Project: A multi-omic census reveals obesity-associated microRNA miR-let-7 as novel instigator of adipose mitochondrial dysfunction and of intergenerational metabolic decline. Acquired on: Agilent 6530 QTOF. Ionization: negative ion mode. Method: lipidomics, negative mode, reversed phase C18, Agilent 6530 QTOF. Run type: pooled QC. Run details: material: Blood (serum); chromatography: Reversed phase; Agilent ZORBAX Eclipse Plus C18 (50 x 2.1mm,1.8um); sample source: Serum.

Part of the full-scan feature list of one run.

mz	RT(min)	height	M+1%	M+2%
283.034	13.15	1.6e3	-	-
271.088	13.15	1.0e3	-	-
457.001	13.15	9.0e2	-	-
813.016	13.16	1.1e3	-	-
636.013	13.16	9.9e2	-	-
783.026	13.16	1.4e3	-	-
732.990	13.16	9.2e2	-	-
271.084	13.16	8.6e2	-	-
233.031	13.16	8.6e2	-	-
529.034	13.17	1.2e3	-	-
473.399	13.17	9.5e2	-	-
159.111	13.17	8.7e2	-	-
612.314	13.17	8.3e2	-	-
438.969	13.18	1.2e3	-	-
528.982	13.18	1.2e3	-	-
487.302	13.18	8.6e2	-	-
253.030	13.18	1.2e3	-	-
225.025	13.18	1.1e3	-	-
240.980	13.18	1.1e3	-	-
271.088	13.19	9.2e2	-	-
358.996	13.19	1.0e3	-	-
1037.021	13.19	1.2e3	-	-
225.022	13.19	1.1e3	-	-
217.121	13.19	8.8e2	-	-
159.077	13.20	1.4e3	-	-
528.999	13.20	1.2e3	-	-
693.006	13.20	1.2e3	-	-
240.977	13.20	1.0e3	-	-
308.000	13.20	9.5e2	-	-
375.177	13.20	8.7e2	-	-
447.030	13.21	1.5e3	43	-
240.098	13.21	1.4e3	-	-
382.133	13.21	8.5e2	-	-
100.999	13.21	1.2e3	-	-
422.130	13.21	9.4e2	-	-
253.034	13.22	9.9e2	-	-
520.906	13.22	8.4e2	-	-
160.974	13.22	1.4e3	-	-
587.000	13.22	1.3e3	-	-
311.168	13.22	1.0e3	-	-
487.308	13.22	9.2e2	-	-
303.002	13.22	8.7e2	-	-
602.976	13.23	1.4e3	-	-
101.002	13.23	1.2e3	-	-
446.982	13.23	1.6e3	-	-
227.203	13.24	9.1e2	-	-
447.017	13.24	1.4e3	-	-
522.999	13.24	8.7e2	-	-
341.109	13.24	9.9e2	-	-
469.273	13.24	8.7e2	-	-
633.229	13.25	9.5e2	-	-
389.289	13.25	8.7e2	-	-
59.099	13.25	1.3e3	-	-
520.962	13.26	9.6e2	-	-
687.004	13.26	9.2e2	-	-
217.122	13.26	9.1e2	-	-
270.089	13.26	8.6e2	-	-
1037.026	13.26	1.3e3	-	-
487.304	13.26	9.8e2	-	-
301.006	13.26	8.4e2	-	-
554.009	13.27	1.1e3	-	-
604.996	13.27	8.8e2	-	-
319.230	13.27	8.7e2	-	-
265.147	13.27	1.4e3	-	-
504.996	13.27	1.2e3	-	-
227.199	13.27	8.6e2	-	-
915.012	13.27	1.0e3	-	-
98.941	13.28	1.1e3	-	-
134.047	13.28	8.9e2	-	-
956.983	13.29	1.4e3	-	-
529.002	13.29	1.1e3	-	-
256.234	13.29	1.0e3	-	-
613.013	13.29	1.0e3	-	-
523.005	13.29	9.8e2	-	-
198.976	13.29	1.5e3	-	-
551.220	13.29	1.1e3	-	-
865.024	13.29	9.7e2	-	-
309.174	13.29	9.1e2	-	-
100.998	13.30	1.1e3	-	-
775.002	13.30	8.7e2	-	-
307.026	13.30	1.3e3	-	-
499.038	13.30	1.3e3	-	-
464.138	13.30	1.1e3	-	-
102.932	13.31	9.2e2	-	-
456.997	13.31	8.7e2	-	-
383.173	13.32	1.6e3	-	-
446.980	13.32	1.5e3	-	-
522.997	13.32	1.1e3	-	-
611.011	13.32	1.0e3	-	-
240.099	13.33	1.6e3	-	-
529.032	13.33	9.4e2	-	-
159.077	13.33	1.4e3	-	-
291.199	13.34	1.9e3	-	-
265.150	13.34	1.1e3	-	-
520.966	13.34	1.0e3	-	-
833.010	13.34	1.3e3	-	-
469.265	13.34	9.1e2	-	-
227.202	13.34	8.9e2	-	-
807.001	13.35	8.8e2	-	-
341.111	13.35	8.5e2	-	-
